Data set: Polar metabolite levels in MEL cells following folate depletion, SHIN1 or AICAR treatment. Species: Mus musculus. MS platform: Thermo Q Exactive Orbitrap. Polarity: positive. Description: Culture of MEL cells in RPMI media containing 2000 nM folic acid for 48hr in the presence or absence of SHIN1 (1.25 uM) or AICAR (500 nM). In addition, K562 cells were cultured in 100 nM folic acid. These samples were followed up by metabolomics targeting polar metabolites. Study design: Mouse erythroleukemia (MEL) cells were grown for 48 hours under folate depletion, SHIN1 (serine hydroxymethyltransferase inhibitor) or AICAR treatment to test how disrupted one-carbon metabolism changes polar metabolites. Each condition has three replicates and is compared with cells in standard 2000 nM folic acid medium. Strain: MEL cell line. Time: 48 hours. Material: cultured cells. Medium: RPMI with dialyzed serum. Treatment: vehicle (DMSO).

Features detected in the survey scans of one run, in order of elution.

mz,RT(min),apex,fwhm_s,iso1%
330.191,2.08,3.6e5,10,-
267.207,2.08,3.5e5,10,-
299.197,2.08,3.5e5,7,-
297.072,2.08,3.2e5,10,-
275.077,2.08,3.1e5,4,-
296.098,2.08,3.1e5,6,-
388.088,2.08,2.9e5,16,-
357.181,2.08,2.7e5,9,-
253.046,2.08,2.7e5,3,-
313.176,2.08,2.6e5,13,-
374.108,2.08,2.6e5,4,-
312.129,2.08,2.4e5,6,-
254.212,2.08,2.4e5,9,-
324.092,2.08,2.4e5,8,-
387.213,2.08,2.2e5,4,-
355.166,2.09,2.5e5,7,-
223.181,2.11,1.8e6,10,-
811.668,2.11,1.7e6,49,50
267.061,2.11,1.4e6,7,-
721.593,2.11,1.2e6,53,-
487.304,2.11,1.0e6,15,27
318.082,2.11,9.8e5,10,-
216.196,2.11,9.2e5,9,-
790.623,2.11,9.0e5,27,-
564.359,2.11,8.9e5,12,-
268.093,2.11,7.8e5,10,-
604.355,2.11,7.0e5,12,-
816.642,2.11,6.9e5,33,-
560.328,2.11,6.8e5,10,-
253.155,2.11,6.7e5,14,-
269.077,2.11,6.6e5,20,-
239.212,2.11,6.4e5,12,-
731.607,2.11,5.5e5,22,-
112.039,2.11,5.0e5,10,-
337.140,2.11,5.0e5,6,13
258.170,2.11,4.4e5,10,-
402.103,2.11,4.3e5,10,-
231.061,2.11,4.2e5,6,-
361.124,2.11,4.2e5,7,-
228.087,2.11,4.2e5,7,-
